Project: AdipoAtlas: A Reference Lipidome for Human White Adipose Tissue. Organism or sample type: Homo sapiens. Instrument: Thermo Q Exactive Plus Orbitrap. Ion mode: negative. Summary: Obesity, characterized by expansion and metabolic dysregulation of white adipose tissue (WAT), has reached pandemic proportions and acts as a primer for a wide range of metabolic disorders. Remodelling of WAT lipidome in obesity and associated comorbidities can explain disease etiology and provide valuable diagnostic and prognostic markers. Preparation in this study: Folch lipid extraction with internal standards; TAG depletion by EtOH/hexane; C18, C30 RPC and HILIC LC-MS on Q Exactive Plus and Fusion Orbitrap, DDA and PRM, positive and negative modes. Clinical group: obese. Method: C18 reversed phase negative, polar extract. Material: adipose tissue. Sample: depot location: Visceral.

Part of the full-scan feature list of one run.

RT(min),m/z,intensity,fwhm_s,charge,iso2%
8.39,374.906,1.1e5,13,-,-
8.39,308.916,6.2e4,23,-,-
8.40,508.876,8.6e4,9,-,-
8.40,430.928,5.1e4,9,-,-
8.40,462.879,5.0e4,8,-,-
8.41,446.906,2.8e5,10,-,-
8.41,288.936,8.1e4,7,-,-
8.41,297.243,7.3e4,15,1,-
8.41,576.864,6.0e4,8,-,-
8.41,249.964,4.4e4,109,-,-
8.42,134.865,8.3e5,6,-,-
8.42,436.877,7.4e4,9,-,-
8.42,173.926,6.9e4,9,-,-
8.42,256.955,5.4e4,6,-,-
8.43,167.836,4.3e4,8,-,-
8.44,440.889,1.2e5,8,-,-
8.44,623.219,4.6e4,7,-,-
8.44,356.924,4.2e4,10,-,-
8.45,294.953,1.6e5,12,1,-
8.45,555.231,7.5e4,8,1,-
8.45,396.891,4.5e4,8,-,-
8.45,487.244,1.6e5,11,1,-
8.46,766.307,5.2e4,16,-,-
8.48,694.308,4.2e4,18,1,-
8.49,408.161,1.0e5,21,1,-
8.53,626.320,8.4e4,16,-,-
8.53,698.320,6.6e4,13,1,-
8.53,559.336,4.8e4,12,-,-
8.54,560.330,5.3e4,15,-,-
8.56,375.247,4.6e4,14,-,-
8.56,675.442,4.1e4,9,1,-
8.57,636.349,8.7e5,14,1,7
8.57,704.337,3.4e5,14,1,8
8.57,558.333,1.9e5,14,-,-
8.57,393.213,1.4e5,11,-,-
8.57,427.163,1.3e5,8,1,-
8.57,772.324,1.1e5,15,1,-
8.57,471.254,1.1e5,7,-,-
8.57,293.176,9.7e4,16,-,-
8.57,840.311,6.3e4,12,1,-
8.57,585.352,5.2e4,14,-,-
8.57,595.381,5.1e4,15,-,-
8.57,113.926,4.7e4,30,-,-
8.57,443.259,4.4e4,7,-,-
8.58,441.207,1.2e5,11,1,-
8.58,398.132,7.0e4,11,1,35
8.58,128.035,6.4e4,13,-,-
8.58,620.324,5.8e4,12,1,-
8.58,695.435,4.8e4,9,-,-
8.58,647.447,4.7e4,8,-,-
8.58,546.169,4.1e4,11,-,-
8.58,329.248,9.3e5,9,1,4
8.58,391.262,4.9e5,9,1,29
8.58,347.220,2.6e5,12,1,-
8.58,401.291,1.6e5,9,1,-
8.58,187.942,8.8e4,13,-,-
8.59,159.975,2.5e5,29,1,-
8.59,379.158,1.3e5,12,1,-
8.59,761.535,8.5e4,6,1,-
8.59,419.273,4.7e4,11,-,-
8.60,134.865,1.2e6,15,-,-
8.60,349.242,2.7e5,7,1,-
8.60,667.532,2.6e5,6,1,10
8.60,642.395,2.1e5,9,1,14
8.60,461.201,1.9e5,11,1,15
8.60,445.238,1.7e5,9,1,-
8.60,594.377,1.6e5,11,-,-
8.60,413.212,1.5e5,9,1,-
8.60,545.165,1.4e5,14,-,-
8.60,693.547,1.0e5,6,1,-
8.60,508.340,1.0e5,11,1,-
8.60,613.153,9.6e4,17,1,-
8.60,500.208,9.4e4,8,1,-
8.60,474.192,8.7e4,8,1,-
8.60,466.166,8.4e4,8,-,-
8.60,417.244,7.8e4,7,1,-
8.60,571.370,6.1e4,12,-,-
8.60,666.536,6.0e4,6,-,-
8.60,429.159,5.1e4,9,1,-
8.60,425.163,5.1e4,8,-,-
8.60,467.337,4.8e4,9,1,-
8.60,455.316,4.8e4,7,1,-
8.60,367.264,4.7e4,11,-,-
8.60,736.523,4.6e4,7,-,-
8.60,597.176,4.3e4,11,-,-
8.61,100.933,1.0e6,27,-,-
8.61,409.191,3.1e5,11,1,-
8.61,483.195,7.2e4,12,1,-
8.61,529.188,5.9e4,11,-,-
8.61,204.124,5.9e4,27,-,-
8.61,432.157,5.1e4,8,-,-
8.62,477.178,2.2e5,12,1,-
8.62,117.919,5.0e4,31,-,-
8.62,551.182,4.8e4,13,-,-
8.63,138.860,1.3e5,218,-,-
8.63,415.208,1.2e5,11,1,-
8.63,735.520,8.7e4,7,-,-
8.63,160.974,6.4e4,15,-,-
8.64,101.934,1.2e5,28,-,-
8.64,325.238,7.2e4,9,-,-
8.64,365.246,6.7e4,8,-,-
8.64,387.160,6.6e4,11,-,-
8.66,616.284,2.0e5,12,1,-
8.66,684.271,8.7e4,14,-,-
8.67,548.297,5.6e5,12,1,6
8.69,504.442,5.5e4,9,1,-
8.70,552.331,3.3e5,11,1,-
8.70,419.180,2.4e5,12,1,-
8.70,482.316,1.7e5,11,-,-
8.70,737.427,5.4e4,9,-,-
8.71,739.443,8.0e4,11,-,-
8.71,610.267,5.7e4,12,1,-
8.71,538.268,6.4e4,11,-,-
8.76,678.255,5.2e4,12,-,-
8.77,397.221,2.9e5,9,-,-
8.79,506.325,2.4e5,13,1,5
8.80,396.218,1.1e6,9,-,-
8.81,490.179,7.0e4,14,-,-
8.83,471.254,1.3e5,12,-,-
8.83,392.265,7.0e4,10,-,-
8.83,443.259,5.9e4,11,1,-
8.84,134.865,9.5e5,4,-,-
8.84,500.208,9.6e4,13,-,-
8.84,393.259,9.6e4,11,-,-
8.85,401.291,1.5e5,10,1,-
8.85,719.563,1.2e5,8,1,20
8.87,391.262,2.8e5,10,-,-
8.87,157.012,7.7e4,80,-,-
8.92,134.865,1.1e6,10,-,-
8.96,294.953,1.8e5,15,-,-
9.05,119.947,8.0e4,82,-,-
9.06,172.958,6.0e4,7,-,-
9.06,228.903,4.3e4,62,-,-
9.09,474.380,1.2e5,9,1,-
9.09,516.442,5.9e4,10,1,-
9.09,396.161,4.2e4,10,-,-
9.09,464.351,4.1e4,9,-,-
9.12,267.233,6.2e4,11,-,-
9.13,329.249,6.2e5,9,1,-
9.13,397.236,4.2e4,10,-,-
9.14,134.865,9.9e5,13,-,-
9.15,419.180,1.5e5,10,1,-
9.17,306.252,8.5e4,10,-,-
9.18,299.259,4.6e4,10,1,-
9.19,503.194,4.4e4,11,-,-
9.19,571.181,4.1e4,9,-,-
9.20,305.248,4.3e5,10,-,-
9.22,435.206,4.2e4,10,1,-
9.24,539.101,5.0e4,9,-,-
9.24,244.888,4.9e4,74,-,-
9.26,509.190,6.4e4,10,1,-
9.26,328.904,5.1e4,71,-,-
9.27,355.264,4.9e4,8,-,-
9.28,134.865,9.7e5,6,-,-
9.31,378.918,7.9e5,72,1,-
9.31,504.864,9.2e4,42,-,-
9.31,333.938,6.5e4,66,-,-
9.31,462.879,5.8e4,71,-,-
9.32,304.914,2.1e5,72,1,-
9.32,520.910,2.0e5,65,-,-
9.32,588.898,1.2e5,42,1,-
9.32,443.349,7.1e4,11,-,-
9.32,396.891,5.9e4,69,-,-
9.32,598.854,5.5e4,39,-,-
9.32,302.899,5.3e4,66,-,-
9.32,656.885,4.4e4,39,-,-
9.33,134.866,5.2e5,15,-,-
9.33,372.901,1.4e5,70,-,-
9.33,530.867,6.7e4,42,-,-
9.33,498.916,5.0e4,47,-,-
9.34,134.865,1.1e6,35,-,-
9.34,164.927,2.6e5,82,-,-
9.34,265.950,4.7e4,63,-,-
9.35,514.893,3.2e5,64,-,-
9.35,576.864,1.2e5,40,-,-
9.35,650.868,1.0e5,40,-,-
9.35,394.891,8.6e4,72,-,-
9.35,376.903,5.7e4,60,-,-
9.35,492.899,5.6e4,40,-,-
9.35,520.849,4.9e4,65,-,-
9.35,311.934,4.8e4,71,-,-
9.35,446.906,4.3e5,68,-,-
9.35,294.953,2.3e5,58,1,-
9.35,582.881,2.0e5,43,-,-
9.35,440.889,1.8e5,68,-,-
9.35,508.876,1.6e5,61,-,-
9.35,248.900,1.2e5,88,-,-
9.35,470.365,9.7e4,10,-,-
9.35,240.929,8.4e4,72,-,-
9.35,644.851,8.0e4,40,-,-
9.35,552.367,7.4e4,18,1,-
9.35,536.884,5.3e4,37,-,-
9.35,718.855,5.1e4,35,-,-
9.35,444.891,4.8e4,48,-,-
9.35,326.904,4.7e4,70,-,-
9.35,712.838,4.6e4,31,-,-
9.36,430.928,8.1e4,61,-,-
9.39,191.946,1.1e5,78,-,-
9.41,341.306,2.3e5,10,1,-
9.42,403.262,2.3e5,13,1,-
9.44,356.924,5.7e4,70,-,-
9.45,405.268,1.3e5,10,1,-
9.47,601.293,5.9e4,12,-,-
9.49,662.260,5.6e4,12,-,-
9.49,590.261,4.8e4,10,-,-
9.51,465.318,8.1e5,12,1,2
9.51,532.302,4.8e5,12,1,4
9.53,522.273,6.6e4,10,1,-
9.53,594.273,6.0e4,12,-,-
9.54,600.289,2.4e5,11,-,-
9.54,490.330,1.1e5,12,1,-
9.54,668.277,1.1e5,12,1,-
9.54,736.265,6.9e4,11,1,-
9.54,730.248,4.2e4,9,-,-
9.55,173.926,7.5e4,58,-,-
9.56,256.955,6.9e4,38,-,-
9.57,536.336,1.7e5,12,1,-
9.57,452.346,7.1e4,9,-,-
9.57,395.908,4.5e4,43,-,-
9.57,243.953,4.2e4,31,-,-
9.58,234.912,4.7e4,70,-,-
9.60,206.973,4.5e5,63,-,-
9.60,451.343,2.4e5,9,-,-
9.60,368.889,1.6e5,63,-,-
9.60,170.944,6.4e4,76,-,-
9.60,215.868,5.9e4,45,-,-
9.61,238.932,2.4e5,74,-,-
9.61,148.950,5.8e4,73,-,-
9.61,370.886,5.7e4,62,-,-
9.61,327.921,4.2e4,67,-,-
9.62,226.963,8.0e4,88,-,-
9.62,402.885,4.6e4,71,-,-
9.62,364.938,4.2e4,62,-,-
9.63,134.866,3.9e5,7,-,-
9.63,197.963,5.2e4,45,-,-
9.64,102.957,3.3e5,83,-,-
9.64,362.941,2.5e5,70,-,-
9.64,129.976,2.5e5,83,-,-
9.64,300.902,1.4e5,73,-,-
9.64,146.966,1.2e5,82,-,-
9.64,436.877,1.0e5,63,-,-
9.64,232.764,9.6e4,49,-,-
9.64,166.924,8.7e4,80,-,-
9.64,510.881,8.4e4,44,-,-
9.64,239.949,4.3e4,46,-,-
9.65,442.894,1.1e5,64,-,-
9.65,352.912,5.0e4,60,-,-
9.66,466.330,7.6e4,13,-,-
9.66,424.911,6.3e4,67,-,-
9.67,234.761,7.3e4,43,-,-
9.67,216.937,5.9e4,64,-,-
9.67,225.897,4.7e4,43,-,-
9.67,560.886,4.4e4,42,-,-
9.68,232.915,1.3e5,73,-,-
9.68,104.954,1.2e5,82,-,-
9.68,308.916,8.9e4,71,-,-
9.69,288.936,1.1e5,71,-,-
9.69,312.875,4.1e4,68,-,-
9.70,306.919,2.5e5,72,-,-
9.71,259.933,5.2e4,71,-,-
9.72,572.851,6.3e4,43,-,-
9.73,578.869,5.1e4,44,-,-
9.74,284.924,4.2e4,45,-,-
9.75,305.248,2.2e5,11,1,-
9.76,374.906,1.3e5,67,-,-
9.80,226.966,4.3e5,85,-,-
9.80,221.025,7.4e4,44,-,-
9.80,554.382,6.2e4,25,-,-
9.80,447.909,4.1e4,44,-,-
9.81,543.291,1.4e5,9,1,-
9.81,230.766,9.8e4,41,-,-
9.81,296.890,5.8e4,68,-,-
9.81,679.266,4.6e4,8,1,-
9.83,475.304,1.5e5,9,1,-
9.83,611.279,7.1e4,9,-,-
9.84,407.316,5.0e5,9,1,4
9.84,372.312,5.8e4,11,-,-
9.85,331.264,4.7e5,10,1,3
9.86,154.919,4.9e4,78,-,-
9.92,519.143,6.2e4,8,-,-
9.92,521.141,4.8e4,9,-,-
9.92,384.161,1.1e5,6,1,-
9.95,421.245,1.6e5,12,-,-
9.96,657.140,6.4e4,9,-,-
9.97,527.323,5.7e4,8,1,-
9.97,499.364,5.4e4,10,1,-
9.98,374.132,1.1e5,8,-,-
9.98,355.158,1.3e5,9,-,-
10.00,594.395,2.4e5,7,-,-
10.00,389.212,1.8e5,7,1,24
10.00,437.200,1.4e5,8,1,-
10.00,417.207,1.4e5,7,1,-
10.00,589.153,1.3e5,10,1,-
10.00,160.976,1.3e5,389,-,-
10.00,521.165,1.3e5,9,-,-
10.00,573.175,7.7e4,7,1,-
10.00,467.337,7.2e4,7,-,-
10.00,403.163,6.0e4,8,1,41
10.00,725.128,5.5e4,9,-,-
10.00,505.188,5.5e4,8,-,-
10.00,627.442,4.7e4,6,1,-
10.00,376.129,4.4e4,8,-,-
10.00,446.161,4.3e4,8,-,-
10.01,385.191,1.5e5,8,-,-
10.01,453.178,1.3e5,9,-,-
10.02,323.220,1.0e5,8,1,-
10.02,369.213,8.7e4,8,1,-
10.03,437.240,2.8e5,10,1,10
10.03,595.398,8.1e4,7,1,-
10.03,442.166,7.9e4,9,-,-
10.03,117.919,5.4e4,30,-,-
10.04,186.929,2.6e5,432,-,-
10.05,301.238,6.9e4,11,-,-
10.07,100.905,2.0e5,205,-,-
10.07,164.947,1.1e5,247,-,-
10.07,313.078,7.3e4,8,-,-
10.07,204.124,7.1e4,30,-,-
10.08,160.935,3.9e5,17,-,-
10.08,602.373,1.9e5,8,-,-
10.08,156.996,4.2e4,20,-,-
10.09,116.928,7.4e5,10,-,-
10.09,116.921,1.8e5,2,-,-
10.09,156.981,1.2e5,29,-,-
10.09,620.411,1.1e5,6,1,-
10.09,394.332,4.8e4,10,-,-
10.09,525.312,4.4e4,7,-,-
10.11,293.176,1.2e5,25,-,-
10.11,116.928,8.3e5,2,-,-
10.11,488.414,2.9e5,5,1,-
10.11,146.961,2.5e5,517,-,-
10.11,488.376,2.4e5,6,-,-
10.11,587.312,1.4e5,11,-,-
10.11,117.019,1.2e5,22,-,-
10.11,482.370,1.1e5,11,-,-
10.11,558.359,1.0e5,11,1,-
10.11,599.191,8.0e4,19,-,-
10.11,510.433,7.7e4,5,1,-
10.11,503.367,7.0e4,11,-,-
10.11,603.375,7.0e4,7,-,-
10.11,531.382,6.2e4,12,-,-
10.11,526.866,5.8e4,23,-,-
10.11,159.066,5.5e4,35,-,-
10.11,190.888,5.1e4,24,-,-
10.11,239.059,4.5e4,13,-,-
10.11,532.385,4.5e4,7,-,-
10.12,504.363,2.5e5,11,1,-
10.12,556.383,2.4e5,10,1,-
10.12,100.905,2.4e5,3,-,-
10.12,117.928,1.3e5,18,-,-
10.12,102.902,1.2e5,39,-,-
10.12,541.307,8.0e4,5,1,-
10.12,172.958,5.6e4,12,-,-
10.12,434.173,5.5e4,13,-,-
10.12,560.325,5.2e4,7,-,-
10.12,102.932,5.2e4,8,-,-
10.12,488.047,5.1e4,9,-,-
10.12,127.076,5.0e4,8,-,-
10.12,536.169,4.9e4,15,-,-
10.12,538.378,4.5e4,9,-,-
10.12,168.836,4.1e4,16,-,-
10.13,725.649,9.5e4,8,-,-
10.13,159.887,6.9e4,16,-,-
10.13,160.974,6.5e4,29,-,-
10.13,311.168,5.2e4,12,-,-
10.13,427.138,4.2e4,14,-,-
10.14,100.933,1.1e6,26,-,-
10.14,468.386,1.1e6,10,1,-
10.14,481.367,8.4e5,11,-,-
10.14,139.007,3.4e5,16,-,-
10.14,893.773,3.3e5,8,1,23
10.14,467.390,2.9e5,10,-,-
10.14,547.181,2.4e5,18,-,-
10.14,322.904,2.3e5,236,-,-
10.14,108.935,2.1e5,521,-,-
10.14,615.168,2.1e5,21,-,-
10.14,101.934,1.6e5,25,-,-
10.14,122.101,1.6e5,9,-,-
10.14,536.373,1.5e5,11,-,-
10.14,178.949,1.2e5,431,-,-
10.14,683.155,1.2e5,9,1,-
10.14,429.179,1.0e5,15,1,44
10.14,265.148,9.3e4,13,-,-
10.14,189.008,7.1e4,9,-,-
10.14,496.381,6.8e4,9,-,-
10.14,485.395,6.8e4,4,-,-
10.14,488.042,6.2e4,8,-,-
10.14,113.926,5.7e4,27,-,-
10.14,600.194,4.7e4,9,-,-
10.14,588.315,4.6e4,10,-,-
10.14,425.181,4.5e4,13,-,-
10.14,541.164,4.3e4,17,-,-
10.14,122.352,4.2e4,9,-,-
10.14,909.744,4.1e4,8,-,-
10.15,187.942,3.0e5,13,-,-
10.15,553.198,9.9e4,16,-,-
10.15,751.143,6.5e4,15,-,-
10.15,399.256,5.7e4,9,-,-
10.15,128.959,5.3e4,13,-,-
10.15,488.749,5.3e4,6,-,-
10.15,229.937,4.9e4,9,-,-
